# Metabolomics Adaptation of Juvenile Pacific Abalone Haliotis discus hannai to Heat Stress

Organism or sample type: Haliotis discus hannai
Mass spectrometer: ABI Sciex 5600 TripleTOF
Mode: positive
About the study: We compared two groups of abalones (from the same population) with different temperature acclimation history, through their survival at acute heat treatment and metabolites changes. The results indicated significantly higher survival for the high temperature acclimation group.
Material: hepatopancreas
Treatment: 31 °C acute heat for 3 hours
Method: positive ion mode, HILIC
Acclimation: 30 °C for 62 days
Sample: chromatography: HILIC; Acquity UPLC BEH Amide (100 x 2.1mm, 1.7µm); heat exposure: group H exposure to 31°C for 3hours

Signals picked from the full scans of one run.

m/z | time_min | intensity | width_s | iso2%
266.137 | 3.56 | 6.2e3 | 5 | -
170.116 | 3.56 | 6.1e3 | 3 | -
249.155 | 3.56 | 5.6e3 | 4 | -
278.029 | 3.56 | 4.7e3 | 3 | -
409.240 | 3.56 | 3.1e3 | 11 | -
597.428 | 3.56 | 2.8e3 | 8 | -
314.278 | 3.56 | 2.8e3 | 7 | -
400.267 | 3.57 | 1.0e4 | 3 | -
332.241 | 3.57 | 6.2e3 | 3 | -
331.124 | 3.57 | 6.1e3 | 3 | -
305.187 | 3.57 | 4.8e3 | 3 | -
428.310 | 3.57 | 4.0e3 | 19 | -
351.222 | 3.57 | 3.8e3 | 6 | -
82.997 | 3.57 | 2.6e3 | 11 | -
290.084 | 3.58 | 1.8e4 | 3 | -
316.210 | 3.58 | 1.3e4 | 3 | -
445.301 | 3.58 | 1.2e4 | 4 | -
615.295 | 3.58 | 7.7e3 | 4 | -
558.163 | 3.58 | 6.4e3 | 3 | -
361.270 | 3.58 | 5.2e3 | 3 | -
568.262 | 3.58 | 4.7e3 | 4 | -
584.228 | 3.58 | 4.4e3 | 3 | -
441.133 | 3.58 | 3.6e3 | 3 | -
330.246 | 3.58 | 2.8e3 | 6 | -
268.103 | 3.59 | 1.7e4 | 4 | -
306.058 | 3.59 | 7.4e3 | 4 | -
557.180 | 3.59 | 4.3e3 | 3 | -
402.283 | 3.59 | 3.4e3 | 4 | -
334.177 | 3.59 | 3.3e3 | 3 | -
411.190 | 3.59 | 3.3e3 | 3 | -
298.212 | 3.59 | 2.8e3 | 3 | -
359.256 | 3.61 | 4.9e3 | 3 | -
582.213 | 3.61 | 3.1e3 | 2 | -
347.770 | 3.61 | 3.1e3 | 3 | -
271.125 | 3.62 | 2.6e4 | 3 | -
329.242 | 3.62 | 1.0e4 | 39 | -
588.235 | 3.62 | 9.9e3 | 4 | -
560.281 | 3.62 | 8.1e3 | 4 | -
566.251 | 3.62 | 8.0e3 | 3 | -
372.266 | 3.62 | 5.2e3 | 11 | -
168.064 | 3.62 | 5.0e3 | 3 | -
213.122 | 3.62 | 4.6e3 | 3 | -
287.099 | 3.62 | 2.8e3 | 3 | -
118.085 | 3.63 | 8.3e3 | 9 | -
110.070 | 3.63 | 5.2e3 | 22 | -
301.211 | 3.63 | 3.0e3 | 12 | -
228.051 | 3.63 | 3.0e3 | 4 | -
308.197 | 3.63 | 2.9e3 | 3 | -
285.227 | 3.63 | 2.8e3 | 11 | -
199.150 | 3.63 | 2.6e3 | 9 | -
374.251 | 3.64 | 2.5e4 | 4 | -
167.079 | 3.64 | 1.4e4 | 5 | -
170.011 | 3.64 | 4.3e3 | 5 | -
261.106 | 3.64 | 4.2e3 | 3 | -
148.059 | 3.64 | 4.0e3 | 3 | -
128.984 | 3.64 | 3.4e3 | 5 | -
616.326 | 3.64 | 3.0e3 | 3 | -
189.042 | 3.65 | 4.5e3 | 5 | -
334.763 | 3.65 | 3.5e3 | 4 | -
330.226 | 3.66 | 1.4e4 | 3 | -
202.142 | 3.66 | 1.3e4 | 3 | -
454.345 | 3.66 | 1.3e4 | 41 | -
263.138 | 3.66 | 5.5e3 | 4 | -
245.420 | 3.66 | 4.5e3 | 3 | -
408.996 | 3.66 | 4.1e3 | 5 | -
230.120 | 3.66 | 3.0e3 | 3 | -
395.195 | 3.66 | 2.7e3 | 5 | -
187.095 | 3.67 | 1.9e4 | 3 | -
558.263 | 3.67 | 1.6e4 | 3 | -
547.284 | 3.67 | 1.0e4 | 3 | -
647.317 | 3.67 | 5.9e3 | 3 | -
992.410 | 3.67 | 4.0e3 | 3 | -
351.183 | 3.67 | 3.8e3 | 4 | -
184.132 | 3.67 | 3.3e3 | 12 | -
173.065 | 3.67 | 2.6e3 | 4 | -
136.060 | 3.67 | 2.5e3 | 4 | -
643.282 | 3.69 | 2.6e4 | 3 | -
659.250 | 3.69 | 1.4e4 | 3 | -
356.183 | 3.69 | 1.0e4 | 4 | -
666.356 | 3.69 | 3.0e3 | 3 | -
645.292 | 3.69 | 2.8e3 | 3 | -
748.286 | 3.69 | 2.8e3 | 13 | -
302.218 | 3.70 | 2.1e4 | 3 | -
774.345 | 3.70 | 2.0e4 | 3 | 18
442.255 | 3.70 | 1.1e4 | 6 | -
796.329 | 3.70 | 1.0e4 | 3 | -
363.285 | 3.70 | 7.3e3 | 4 | -
812.290 | 3.70 | 5.8e3 | 3 | -
526.313 | 3.70 | 5.7e3 | 3 | -
965.339 | 3.70 | 5.5e3 | 2 | -
848.447 | 3.70 | 4.8e3 | 6 | -
791.370 | 3.70 | 4.5e3 | 3 | -
324.190 | 3.70 | 3.8e3 | 8 | -
866.458 | 3.70 | 3.3e3 | 10 | -
422.132 | 3.70 | 3.1e3 | 4 | -
555.410 | 3.70 | 2.8e3 | 7 | -
498.090 | 3.71 | 1.9e4 | 3 | -
118.065 | 3.71 | 1.9e4 | 3 | -
275.123 | 3.71 | 1.4e4 | 3 | -
673.119 | 3.71 | 1.3e4 | 3 | -
199.110 | 3.71 | 1.2e4 | 4 | -
402.593 | 3.71 | 1.2e4 | 3 | -
386.194 | 3.71 | 1.2e4 | 3 | -
504.105 | 3.71 | 1.0e4 | 3 | -
119.072 | 3.71 | 8.7e3 | 3 | -
72.080 | 3.71 | 8.1e3 | 3 | -
212.105 | 3.71 | 7.5e3 | 4 | -
162.075 | 3.71 | 7.4e3 | 3 | -
252.020 | 3.71 | 6.3e3 | 4 | -
391.037 | 3.71 | 4.9e3 | 3 | -
157.041 | 3.71 | 4.3e3 | 5 | -
117.056 | 3.71 | 3.5e3 | 4 | -
679.133 | 3.71 | 2.7e3 | 3 | -
506.102 | 3.71 | 2.7e3 | 3 | -
95.059 | 3.71 | 2.6e3 | 5 | -
636.310 | 3.72 | 2.3e4 | 3 | -
112.086 | 3.72 | 1.4e4 | 3 | -
601.274 | 3.72 | 1.1e4 | 3 | -
641.267 | 3.72 | 7.3e3 | 3 | -
180.148 | 3.72 | 4.6e3 | 5 | -
304.209 | 3.72 | 4.0e3 | 3 | -
524.296 | 3.72 | 3.4e3 | 3 | -
434.163 | 3.72 | 2.9e3 | 6 | -
233.149 | 3.73 | 2.4e4 | 5 | -
444.114 | 3.73 | 8.3e3 | 3 | -
272.196 | 3.73 | 6.4e3 | 39 | -
607.218 | 3.73 | 2.7e3 | 3 | -
190.049 | 3.74 | 8.0e3 | 3 | -
105.069 | 3.74 | 3.0e3 | 42 | -
371.264 | 3.75 | 2.4e4 | 39 | -
291.069 | 3.75 | 1.2e4 | 5 | -
331.268 | 3.75 | 1.0e4 | 3 | -
294.158 | 3.75 | 8.8e3 | 3 | -
85.075 | 3.75 | 7.0e3 | 21 | -
423.991 | 3.75 | 5.5e3 | 3 | -
278.141 | 3.75 | 5.4e3 | 3 | -
429.316 | 3.75 | 4.2e3 | 15 | -
498.280 | 3.75 | 3.9e3 | 3 | -
421.993 | 3.75 | 2.5e3 | 3 | -
458.219 | 3.76 | 6.9e3 | 3 | -
303.220 | 3.76 | 3.3e3 | 8 | -
397.136 | 3.76 | 3.2e3 | 4 | -
74.095 | 3.77 | 1.5e4 | 6 | -
286.185 | 3.77 | 9.3e3 | 3 | -
130.085 | 3.77 | 6.0e3 | 3 | -
102.054 | 3.77 | 5.8e3 | 4 | -
236.138 | 3.77 | 5.1e3 | 7 | -
293.222 | 3.77 | 3.6e3 | 3 | -
158.116 | 3.77 | 3.5e3 | 4 | -
182.078 | 3.77 | 3.1e3 | 4 | -
509.158 | 3.79 | 1.2e4 | 4 | -
282.048 | 3.79 | 7.9e3 | 5 | -
370.182 | 3.79 | 3.8e3 | 4 | -
638.328 | 3.80 | 1.6e4 | 4 | -
229.153 | 3.80 | 1.2e4 | 10 | -
643.285 | 3.80 | 1.1e4 | 3 | -
361.273 | 3.80 | 9.4e3 | 3 | -
346.179 | 3.80 | 8.9e3 | 4 | -
659.249 | 3.80 | 7.0e3 | 3 | -
472.322 | 3.80 | 3.6e3 | 3 | -
415.166 | 3.81 | 5.0e3 | 4 | -
563.328 | 3.81 | 3.8e3 | 5 | -
387.258 | 3.81 | 3.4e3 | 22 | -
585.308 | 3.81 | 2.8e3 | 4 | -
270.133 | 3.81 | 2.6e3 | 4 | -
330.246 | 3.81 | 2.6e3 | 25 | -
168.064 | 3.82 | 1.7e4 | 3 | -
610.369 | 3.82 | 3.4e3 | 2 | -
359.261 | 3.82 | 3.2e3 | 5 | -
188.090 | 3.82 | 2.8e3 | 3 | -
214.142 | 3.82 | 2.8e3 | 21 | -
241.153 | 3.82 | 2.7e3 | 39 | -
619.286 | 3.83 | 2.2e4 | 3 | -
581.307 | 3.83 | 2.0e4 | 3 | -
599.318 | 3.83 | 2.0e4 | 3 | -
601.277 | 3.83 | 1.4e4 | 5 | -
111.043 | 3.83 | 8.5e3 | 26 | -
350.754 | 3.83 | 4.7e3 | 5 | -
636.312 | 3.83 | 4.5e3 | 2 | -
320.174 | 3.83 | 4.3e3 | 4 | -
209.163 | 3.83 | 3.7e3 | 25 | -
641.268 | 3.83 | 3.6e3 | 3 | -
126.065 | 3.85 | 4.9e3 | 5 | -
114.090 | 3.85 | 3.8e3 | 39 | -
409.239 | 3.85 | 2.9e3 | 23 | -
288.202 | 3.86 | 4.7e3 | 3 | -
267.119 | 3.86 | 4.1e3 | 9 | -
488.305 | 3.86 | 3.0e3 | 3 | -
167.078 | 3.87 | 1.1e4 | 13 | -
850.465 | 3.87 | 7.0e3 | 9 | 18
363.187 | 3.87 | 6.2e3 | 6 | -
181.096 | 3.87 | 5.6e3 | 4 | -
199.151 | 3.87 | 2.8e3 | 10 | -
257.185 | 3.87 | 2.6e3 | 4 | -
555.291 | 3.89 | 9.8e3 | 3 | -
305.144 | 3.89 | 8.6e3 | 4 | -
573.300 | 3.89 | 8.3e3 | 3 | -
372.267 | 3.89 | 5.1e3 | 7 | -
595.285 | 3.89 | 3.6e3 | 3 | -
94.064 | 3.90 | 1.7e4 | 6 | -
